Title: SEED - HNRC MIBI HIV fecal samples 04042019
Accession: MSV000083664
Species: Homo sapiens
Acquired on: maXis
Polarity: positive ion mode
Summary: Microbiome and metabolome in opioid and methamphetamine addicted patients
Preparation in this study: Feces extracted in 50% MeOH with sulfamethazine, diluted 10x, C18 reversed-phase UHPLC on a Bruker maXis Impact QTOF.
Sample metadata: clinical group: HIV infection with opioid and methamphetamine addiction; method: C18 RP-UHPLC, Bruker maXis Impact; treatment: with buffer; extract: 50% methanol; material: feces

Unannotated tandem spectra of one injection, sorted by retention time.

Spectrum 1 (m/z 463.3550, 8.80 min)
> 20 %	463.356
≤ 20 %	93.069; 121.101; 126.022; 163.149; 177.128; 191.144; 208.068; 213.161; 323.267; 341.286

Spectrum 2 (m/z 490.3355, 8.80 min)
> 20 %	472.325; 473.328
≤ 20 %	208.044; 209.049; 264.105; 474.326; 475.325; 490.333

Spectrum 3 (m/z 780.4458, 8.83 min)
> 20 %	780.446
≤ 20 %	89.062; 133.088; 147.081; 165.091; 177.114; 233.191; 234.193; 264.269; 265.270; 277.217; 278.221; 306.294; 307.294; 407.201; 451.233; 502.265; 625.390; 669.424; 713.442; 748.457; 748.961; 749.468; 757.469; 758.469; 777.616; 777.970; 778.471

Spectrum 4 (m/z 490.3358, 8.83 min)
> 20 %	472.324; 473.328
≤ 20 %	184.888; 208.043; 209.047; 210.040; 474.326; 475.318; 490.332

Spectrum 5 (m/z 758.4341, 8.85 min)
> 20 %	758.433
≤ 20 %	87.045; 121.064; 133.085; 147.081; 165.093; 233.191; 234.196; 271.150; 277.217; 339.285; 355.270; 451.232; 464.283; 480.278; 502.259; 549.297; 607.381; 625.389; 669.417; 695.439; 713.443; 714.439; 726.440; 726.951; 727.443; 755.952; 756.450

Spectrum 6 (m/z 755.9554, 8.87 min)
> 20 %	87.046; 89.061; 117.095; 133.087; 165.089; 233.192; 277.215; 407.207; 502.260; 625.397; 669.425; 670.409; 713.444; 714.410; 714.910; 715.402; 726.440; 726.945; 755.949
≤ 20 %	147.080; 149.095; 234.193; 451.236; 495.256; 581.363; 715.906; 727.429; 753.491

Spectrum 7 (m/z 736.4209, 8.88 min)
> 20 %	736.420
≤ 20 %	121.066; 133.085; 147.082; 165.092; 177.114; 226.254; 233.191; 234.193; 268.275; 277.218; 363.173; 407.206; 451.230; 493.315; 625.393; 651.411; 669.418; 670.409; 692.395; 704.438; 704.935; 705.436; 713.445; 714.446; 715.450; 733.935; 734.435

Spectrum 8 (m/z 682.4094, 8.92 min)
> 20 %	682.409
≤ 20 %	89.059; 121.063; 133.088; 147.079; 161.135; 165.089; 226.118; 233.189; 234.191; 247.143; 259.206; 277.217; 278.220; 363.181; 407.222; 451.231; 495.256; 625.400; 626.409; 645.896; 664.624; 669.417; 670.423; 679.376; 679.442; 680.435

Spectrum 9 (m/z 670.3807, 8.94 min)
> 20 %	670.381
≤ 20 %	121.066; 147.082; 165.092; 233.191; 234.196; 277.216; 278.221; 363.180; 407.204; 449.288; 451.231; 493.317; 537.339; 581.366; 582.368; 607.383; 625.391; 626.394; 638.402; 638.897; 639.399; 651.410; 667.899

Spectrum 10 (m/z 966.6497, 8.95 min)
> 20 %	966.649
≤ 20 %	254.213; 255.216; 298.240; 945.649; 945.689; 946.675; 962.615; 963.619

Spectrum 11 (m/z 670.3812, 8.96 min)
> 20 %	670.381
≤ 20 %	121.065; 133.088; 147.081; 165.091; 233.190; 234.193; 277.218; 278.220; 363.177; 407.205; 451.230; 493.316; 519.327; 537.337; 581.367; 582.373; 607.378; 625.391; 626.397; 638.397; 638.888; 639.404; 651.410; 667.905; 668.407

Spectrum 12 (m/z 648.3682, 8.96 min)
> 20 %	648.368
≤ 20 %	121.065; 147.080; 149.095; 165.092; 233.190; 234.194; 266.285; 267.287; 277.217; 308.306; 407.203; 449.289; 451.231; 493.315; 519.326; 537.340; 538.343; 563.359; 581.365; 582.368; 607.381; 616.385; 616.890; 625.392; 626.395; 645.890

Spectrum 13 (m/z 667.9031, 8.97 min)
> 20 %	121.066; 133.088; 147.081; 233.190; 240.270; 241.275; 277.217; 278.222; 282.292; 407.201; 449.288; 493.316; 537.338; 581.366; 625.394; 626.394; 638.399; 638.900
≤ 20 %	87.046; 149.099; 165.091; 234.194; 451.232; 538.348; 607.390; 639.396; 651.413; 664.566

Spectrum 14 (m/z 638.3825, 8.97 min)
> 20 %	638.382
≤ 20 %	89.061; 121.064; 122.070; 147.082; 165.089; 177.126; 209.116; 233.192; 255.162; 277.219; 303.226; 363.180; 407.205; 451.231; 493.312; 495.262; 581.372; 582.311; 599.428; 625.393; 626.371; 626.404; 634.846; 635.149; 636.125; 636.385

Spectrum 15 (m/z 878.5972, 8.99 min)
> 20 %	878.596
≤ 20 %	254.212; 255.215; 857.618

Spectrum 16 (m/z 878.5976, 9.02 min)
> 20 %	878.596
≤ 20 %	254.212; 255.217; 299.239; 675.453; 857.623; 858.621; 874.572

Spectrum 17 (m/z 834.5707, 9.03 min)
> 20 %	834.570
≤ 20 %	254.212; 255.215

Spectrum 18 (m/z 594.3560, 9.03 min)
> 20 %	594.355
≤ 20 %	121.068; 161.093; 233.190; 236.240; 277.210; 310.301; 407.204; 581.369; 591.397

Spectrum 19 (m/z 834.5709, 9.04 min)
> 20 %	834.571
≤ 20 %	254.213; 255.215; 298.242

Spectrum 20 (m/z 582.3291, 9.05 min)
> 20 %	582.329
≤ 20 %	121.065; 147.082; 165.091; 233.193; 234.197; 277.217; 387.253; 405.260; 449.288; 450.287; 475.304; 493.315; 494.319; 513.268; 519.330; 520.333; 537.340; 538.341; 550.349; 563.353; 579.353

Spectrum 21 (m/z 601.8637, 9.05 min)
> 20 %	121.066; 133.087; 147.082; 165.091; 233.191; 234.195; 277.218; 449.286; 493.315; 537.338; 538.344; 572.364; 581.367; 582.375
≤ 20 %	89.062; 155.068; 161.097; 228.148; 405.257; 431.279; 450.291; 451.229; 469.241; 475.308; 494.320; 519.341; 572.853; 599.455

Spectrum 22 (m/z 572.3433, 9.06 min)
> 20 %	572.342
≤ 20 %	121.065; 164.919; 184.888; 233.192; 277.216; 447.233; 537.343; 570.377

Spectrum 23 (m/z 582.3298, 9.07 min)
> 20 %	582.328
≤ 20 %	121.066; 135.080; 147.079; 156.075; 228.149; 233.190; 277.218; 315.187; 331.174; 405.264; 449.289; 450.298; 469.246; 475.306; 493.314; 494.324; 519.331; 537.344; 538.343; 550.341; 558.023; 563.357

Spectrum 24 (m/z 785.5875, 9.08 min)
> 20 %	254.212; 298.237; 768.562
≤ 20 %	148.004; 165.092; 233.189; 255.215; 256.218; 277.216; 299.240; 342.267; 386.291; 464.286; 474.272; 486.268; 502.259; 503.264; 522.527; 523.528; 586.396; 587.402; 588.402; 656.440; 657.433; 769.567; 770.573; 782.489; 783.499

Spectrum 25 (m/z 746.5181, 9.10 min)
> 20 %	746.518
≤ 20 %	466.298

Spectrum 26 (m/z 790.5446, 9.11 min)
> 20 %	790.545
≤ 20 %	148.003; 164.923; 255.214; 486.260; 487.268; 510.256; 787.508

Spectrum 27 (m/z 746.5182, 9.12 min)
> 20 %	746.518
≤ 20 %	466.296; 493.312

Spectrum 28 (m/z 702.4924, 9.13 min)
> 20 %	702.492
≤ 20 %	449.288

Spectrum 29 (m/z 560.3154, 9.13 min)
> 20 %	560.313
≤ 20 %	107.087; 121.068; 123.116; 184.887; 282.290; 449.285; 493.307; 537.341; 557.410; 557.450; 558.368

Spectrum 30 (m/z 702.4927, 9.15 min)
> 20 %	702.492
≤ 20 %	449.289

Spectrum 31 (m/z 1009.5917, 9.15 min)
> 20 %	1009.589
≤ 20 %	165.091; 233.187; 277.217; 278.220; 321.237; 493.308; 537.342; 581.370; 625.391; 684.654; 921.536; 945.626; 1005.644; 1006.630; 1007.627

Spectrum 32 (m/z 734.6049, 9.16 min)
> 20 %	266.285; 308.307; 309.309; 734.600
≤ 20 %	133.085; 142.940; 147.080; 149.096; 164.921; 165.092; 179.071; 233.190; 234.196; 259.206; 267.288; 277.216; 278.219; 291.194; 309.256; 310.314; 313.281; 321.241; 454.297; 518.275; 519.275; 554.518; 731.477; 732.508

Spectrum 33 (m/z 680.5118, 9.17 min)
> 20 %	254.212; 498.343; 536.538; 538.521
≤ 20 %	142.939; 222.138; 233.189; 254.282; 255.215; 264.268; 277.220; 296.303; 298.244; 299.254; 308.306; 312.293; 386.218; 499.346; 537.544; 539.519; 540.520; 568.386; 677.397; 677.456; 677.895; 678.440; 678.611; 680.505

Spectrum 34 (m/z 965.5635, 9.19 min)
> 20 %	965.563
≤ 20 %	233.192; 277.217; 493.315; 537.340; 901.614; 961.589; 962.600; 963.601

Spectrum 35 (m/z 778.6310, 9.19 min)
> 20 %	266.285; 308.307; 309.311; 778.628
≤ 20 %	89.061; 113.134; 133.087; 135.082; 147.081; 165.091; 167.110; 233.189; 234.195; 247.206; 255.162; 259.207; 267.289; 268.289; 275.238; 277.217; 310.316; 335.222; 336.225; 464.283; 472.337; 522.527; 775.496; 776.527

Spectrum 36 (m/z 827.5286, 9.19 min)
> 20 %	827.527
≤ 20 %	89.060; 226.251; 268.276; 564.532; 565.539; 566.547; 567.552; 824.583

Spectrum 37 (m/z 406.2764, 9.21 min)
> 20 %	406.277
≤ 20 %	143.065; 155.070; 181.020; 182.029; 194.028; 293.137; 404.254

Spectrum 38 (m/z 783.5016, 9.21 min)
> 20 %	783.501
≤ 20 %	148.003; 149.096; 216.925; 233.188; 266.283; 267.288; 268.288; 277.217; 278.219; 308.305; 309.309; 310.315; 443.255; 464.281; 486.263; 487.273; 502.257; 522.521; 779.636; 780.520; 780.639; 781.506; 781.630

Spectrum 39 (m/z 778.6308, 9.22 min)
> 20 %	266.285; 308.306; 309.309; 778.631
≤ 20 %	87.045; 89.061; 131.072; 133.086; 147.082; 149.098; 165.092; 179.109; 233.190; 234.195; 259.206; 267.288; 268.291; 277.217; 278.219; 310.318; 321.243; 322.246; 335.221; 379.249; 464.286; 502.256; 522.529; 776.539

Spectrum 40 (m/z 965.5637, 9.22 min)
> 20 %	965.563
≤ 20 %	736.538; 754.379; 901.599; 902.596; 961.590; 962.594; 963.597

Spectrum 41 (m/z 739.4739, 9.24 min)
> 20 %	739.476
≤ 20 %	164.921; 267.287; 268.300; 304.265; 308.309; 736.530; 736.628; 737.539

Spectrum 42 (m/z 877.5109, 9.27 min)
> 20 %	877.511
≤ 20 %	233.191; 277.216; 278.214; 361.226; 387.254; 405.264; 426.748; 431.275; 449.291; 450.291; 493.315; 537.355; 578.267; 597.443; 599.467; 789.450; 813.556; 815.564; 816.571; 873.562; 874.551; 875.562; 875.832

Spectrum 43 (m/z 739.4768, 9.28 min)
> 20 %	739.475
≤ 20 %	161.137; 164.921; 184.889; 234.195; 304.261; 306.286; 309.305; 736.532; 737.526

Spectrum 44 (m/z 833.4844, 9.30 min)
> 20 %	833.483
≤ 20 %	81.071; 147.117; 165.088; 277.214; 278.219; 361.236; 405.261; 406.267; 407.195; 427.307; 431.275; 449.294; 450.290; 493.308; 574.522; 695.519; 717.508; 745.432; 746.432; 769.521; 770.533; 771.539; 772.546; 830.529; 831.534; 831.630

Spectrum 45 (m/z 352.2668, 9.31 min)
> 20 %	352.267
≤ 20 %	114.002; 254.161; 268.172; 282.183; 310.216

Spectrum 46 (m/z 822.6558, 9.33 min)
> 20 %	266.285; 308.306; 309.310; 822.656
≤ 20 %	121.066; 131.073; 133.086; 147.081; 165.092; 177.127; 233.190; 234.193; 259.201; 267.287; 268.289; 277.218; 278.223; 310.312; 321.242; 515.356; 564.534; 566.552; 791.526

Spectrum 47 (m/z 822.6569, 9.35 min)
> 20 %	266.284; 308.307; 309.310; 822.656
≤ 20 %	89.060; 121.066; 133.088; 147.082; 165.091; 233.191; 259.207; 267.289; 277.218; 278.220; 310.311; 564.529; 566.548; 791.534

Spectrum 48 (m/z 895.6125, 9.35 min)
> 20 %	895.612
≤ 20 %	227.201; 228.204; 717.506; 891.656; 892.661

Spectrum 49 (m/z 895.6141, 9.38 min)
> 20 %	895.611
≤ 20 %	227.201; 228.206; 891.665; 892.495; 892.650

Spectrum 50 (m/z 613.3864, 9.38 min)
> 20 %	613.386
≤ 20 %	109.103; 123.118; 164.920; 197.079; 237.221; 257.081; 261.220; 266.251; 337.171; 358.308; 610.354; 611.414

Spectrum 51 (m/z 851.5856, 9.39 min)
> 20 %	851.586
≤ 20 %	227.202; 228.205; 848.633
